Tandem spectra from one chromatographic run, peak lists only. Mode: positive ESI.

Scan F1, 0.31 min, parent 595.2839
104.1071 | 100 / 258.1104 | 83 / 338.1834 | 15 / 184.0733 | 4 / 70.0655 | 3 / 137.0459 | 3 / 90.0554 | 3 / 84.0808 | 2 / 499.7921 | 2

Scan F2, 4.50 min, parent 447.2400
447.2414 | 100 / 429.2319 | 36 / 86.0967 | 12 / 411.2227 | 12 / 408.8260 | 6 / 266.9885 | 5 / 71.0992 | 5 / 119.9363 | 5 / 60.0425 | 5 / 77.9387 | 5

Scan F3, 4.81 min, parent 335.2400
335.2364 | 100 / 317.2270 | 10 / 317.1795 | 9 / 320.3235 | 6 / 196.8501 | 5

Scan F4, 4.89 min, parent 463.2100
409.1830 | 100 / 427.1937 | 74 / 126.0222 | 39 / 407.1685 | 34 / 445.2037 | 31 / 337.2527 | 21 / 463.2138 | 18 / 208.0641 | 11 / 410.1870 | 11 / 319.2433 | 10 / 209.1329 | 10 / 199.1486 | 5 / 408.1740 | 5 / 426.1915 | 4 / 159.1173 | 4 / 389.1557 | 4 / 425.1773 | 4 / 147.1169 | 4 / 105.0699 | 4 / 201.1627 | 4 / 241.1951 | 4 / 133.1010 | 4 / 227.1427 | 4 / 107.0858 | 4 / 405.1508 | 4 / 157.1012 | 3 / 428.1974 | 3 / 213.1644 | 3

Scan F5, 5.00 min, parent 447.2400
447.2432 | 100 / 411.2207 | 70 / 429.2340 | 50 / 393.2148 | 21 / 428.1993 | 14 / 272.7022 | 12 / 82.0550 | 11

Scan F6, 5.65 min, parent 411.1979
411.1988 | 100 / 238.2533 | 94 / 256.2631 | 54 / 239.2575 | 31 / 335.1460 | 24 / 409.1848 | 12 / 389.1538 | 9 / 407.1658 | 8 / 257.2647 | 7 / 84.0808 | 7 / 217.0689 | 7 / 259.0168 | 6 / 76.8906 | 6 / 83.9473 | 6

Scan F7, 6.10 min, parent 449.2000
449.1982 | 100 / 172.9526 | 80 / 228.9788 | 48 / 210.9680 | 41 / 154.9420 | 34 / 190.9628 | 32 / 246.9896 | 14 / 431.1843 | 8 / 313.2044 | 5 / 393.1718 | 5 / 136.9314 | 5 / 251.9932 | 2 / 185.7867 | 2 / 83.8669 | 2

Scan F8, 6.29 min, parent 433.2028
172.9524 | 100 / 433.2032 | 93 / 190.9629 | 39 / 154.9417 | 28 / 210.9679 | 17 / 415.1925 | 14 / 228.9786 | 9 / 212.9841 | 6 / 136.9310 | 6 / 192.9572 | 6 / 198.9681 | 4 / 211.9752 | 4 / 230.9943 | 3 / 216.9786 | 3 / 102.9257 | 3 / 195.9679 | 3

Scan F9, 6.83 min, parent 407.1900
333.1513 | 100 / 334.1544 | 18 / 331.1359 | 16 / 329.1211 | 7 / 241.0520 | 3 / 333.1108 | 3 / 407.1877 | 3 / 90.9480 | 3 / 332.1469 | 2

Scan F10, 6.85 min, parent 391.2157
317.1791 | 100 / 335.1888 | 27 / 318.1836 | 8 / 149.0234 | 6 / 320.8537 | 5 / 174.9157 | 4 / 158.8780 | 4 / 89.9221 | 4 / 68.8922 | 3 / 56.9654 | 3

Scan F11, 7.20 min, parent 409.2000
335.1670 | 100 / 333.1511 | 25 / 336.1700 | 11 / 331.1356 | 8 / 255.0668 | 5 / 409.2038 | 4 / 351.1612 | 4 / 353.1776 | 4 / 283.1158 | 3 / 237.0571 | 3 / 329.1203 | 3 / 334.1593 | 2 / 376.1941 | 2 / 243.0671 | 2

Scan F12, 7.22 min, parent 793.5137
337.2051 | 100 / 319.1943 | 63 / 393.2317 | 31 / 338.2096 | 7 / 439.2377 | 6 / 320.1982 | 5 / 355.2163 | 4 / 394.2354 | 4 / 360.2215 | 3

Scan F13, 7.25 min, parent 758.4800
331.1723 | 100 / 404.2017 | 25 / 184.0736 | 21 / 330.1642 | 18 / 332.1748 | 15 / 211.7712 | 4 / 86.0966 | 4 / 405.2067 | 4 / 423.4662 | 4 / 288.1045 | 4 / 598.9748 | 4 / 165.7917 | 3 / 152.8739 | 3 / 175.1217 | 3 / 207.1597 | 3 / 171.9091 | 3

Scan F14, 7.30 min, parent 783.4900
337.2058 | 100 / 319.1944 | 73 / 393.2328 | 38 / 320.1998 | 7 / 637.3790 | 5 / 393.2806 | 5 / 447.1623 | 5 / 224.2534 | 4 / 127.9952 | 4 / 287.0454 | 4 / 164.0184 | 4 / 71.0244 | 4 / 119.0985 | 3

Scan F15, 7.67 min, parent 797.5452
339.2213 | 100 / 321.2104 | 37 / 395.2486 | 24 / 441.2530 | 17 / 357.2325 | 9 / 340.2243 | 8 / 184.0732 | 3 / 644.9098 | 2 / 655.7957 | 2 / 777.9254 | 2 / 596.3307 | 2

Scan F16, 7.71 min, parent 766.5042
336.1745 | 100 / 339.2913 | 47 / 355.1944 | 41 / 337.1800 | 34 / 410.2140 | 22 / 335.1674 | 17 / 334.1594 | 14 / 252.0807 | 13 / 151.9768 | 7 / 256.0758 | 7 / 90.9477 | 6 / 411.2209 | 6 / 270.0914 | 6 / 72.9375 | 6 / 69.0702 | 5 / 55.9351 | 5 / 759.7344 | 4 / 307.1334 | 4 / 95.0859 | 4 / 248.9100 | 4 / 596.4118 | 4 / 328.7971 | 4 / 354.1840 | 4 / 187.0107 | 3 / 168.0955 | 3 / 57.0401 | 3

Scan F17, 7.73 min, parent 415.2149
261.0439 | 100 / 415.2148 | 97 / 247.0275 | 49 / 339.7423 | 33 / 132.9962 | 28 / 131.0425 | 26 / 331.9839 | 25 / 107.0668 | 22 / 57.0592 | 21

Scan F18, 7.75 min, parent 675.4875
337.2061 | 100 / 319.1944 | 72 / 339.2213 | 64 / 321.2099 | 29 / 338.2076 | 9 / 238.9899 | 7 / 160.9264 | 6 / 233.0935 | 6

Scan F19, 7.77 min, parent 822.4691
327.2278 | 100 / 88.9976 | 29 / 430.1766 | 21 / 822.4613 | 8 / 617.6266 | 6 / 62.9820 | 5 / 478.3741 | 5 / 482.1088 | 5 / 135.9804 | 5 / 506.9481 | 5 / 65.0677 | 4 / 59.9222 | 4

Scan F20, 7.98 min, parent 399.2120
399.2119 | 100 / 57.0704 | 45 / 322.3844 | 7 / 349.9576 | 7 / 98.0753 | 6 / 51.9871 | 5 / 51.9265 | 5

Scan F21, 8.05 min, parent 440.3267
440.3274 | 100 / 339.2215 | 46 / 337.2061 | 11 / 158.0342 | 10 / 321.2121 | 9 / 320.1985 | 7 / 305.9787 | 6 / 123.1045 | 5

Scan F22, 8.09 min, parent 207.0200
115.9642 | 100 / 133.9748 | 46 / 184.0019 | 10 / 116.9721 | 6 / 165.9916 | 5 / 156.9910 | 5 / 113.9639 | 2

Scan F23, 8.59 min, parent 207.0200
115.9642 | 100 / 133.9748 | 51 / 184.0016 | 13 / 113.9637 | 8 / 116.9721 | 6 / 165.9912 | 6 / 156.9912 | 6 / 131.9748 | 3

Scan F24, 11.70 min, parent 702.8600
226.9523 | 100 / 158.9642 | 55 / 90.9766 | 32 / 362.9276 | 7 / 593.7469 | 7 / 631.4762 | 6 / 129.1221 | 6 / 548.6343 | 6 / 593.8483 | 5 / 653.6686 | 5 / 158.1188 | 5 / 60.0663 | 4 / 96.9925 | 4

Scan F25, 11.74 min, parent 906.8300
226.9517 | 100 / 158.9643 | 62 / 90.9767 | 39 / 362.9272 | 23 / 430.9144 | 19 / 322.2455 | 6 / 308.0515 | 6 / 284.0804 | 5 / 507.1022 | 5 / 725.2354 | 5 / 433.9651 | 5 / 62.0949 | 5 / 118.1253 | 5 / 79.0533 | 4 / 312.7399 | 4 / 116.9038 | 4 / 138.1575 | 4 / 91.9261 | 4

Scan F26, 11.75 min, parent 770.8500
226.9519 | 100 / 158.9644 | 56 / 90.9767 | 54 / 362.9274 | 17 / 430.9154 | 2 / 227.9547 | 2 / 91.9311 | 2 / 294.9386 | 2

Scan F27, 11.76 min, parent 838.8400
226.9518 | 100 / 158.9643 | 44 / 90.9767 | 31 / 362.9268 | 17 / 430.9111 | 10 / 294.9391 | 3

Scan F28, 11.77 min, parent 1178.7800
226.9519 | 100 / 158.9644 | 37 / 90.9768 | 25 / 362.9266 | 14 / 430.9136 | 10 / 294.9387 | 2

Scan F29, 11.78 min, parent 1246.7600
226.9518 | 100 / 158.9643 | 39 / 90.9767 | 35 / 362.9267 | 15 / 430.9126 | 10 / 498.9026 | 2 / 294.9387 | 2

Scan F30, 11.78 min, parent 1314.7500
226.9518 | 100 / 158.9642 | 40 / 90.9768 | 33 / 362.9276 | 14 / 430.9160 | 9 / 498.9030 | 4

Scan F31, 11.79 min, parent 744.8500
200.9525 | 100 / 64.9778 | 43 / 336.9275 | 24 / 404.9137 | 9 / 226.9519 | 9 / 90.9767 | 7 / 158.9652 | 3

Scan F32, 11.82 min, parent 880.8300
200.9526 | 100 / 64.9778 | 37 / 336.9275 | 28 / 158.9643 | 21 / 90.9767 | 16 / 226.9526 | 9 / 404.9142 | 7 / 472.9002 | 7 / 617.2532 | 5 / 632.6271 | 5 / 212.9865 | 5 / 469.1270 | 4 / 294.0059 | 4

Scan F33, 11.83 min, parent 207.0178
115.9642 | 100 / 133.9748 | 45 / 184.0018 | 14 / 116.9720 | 8 / 165.9911 | 6 / 156.9908 | 5

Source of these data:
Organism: Mus musculus
Mass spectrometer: Q Exactive
Study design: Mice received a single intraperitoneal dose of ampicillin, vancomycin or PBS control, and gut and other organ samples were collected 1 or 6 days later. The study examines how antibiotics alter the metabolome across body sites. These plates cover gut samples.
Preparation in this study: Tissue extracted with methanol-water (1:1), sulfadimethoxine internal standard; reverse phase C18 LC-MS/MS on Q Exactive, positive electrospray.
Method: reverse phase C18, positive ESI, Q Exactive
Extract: methanol-water (1:1)
Material: stomach
Data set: ABX 3D Mouse Plates 1-16
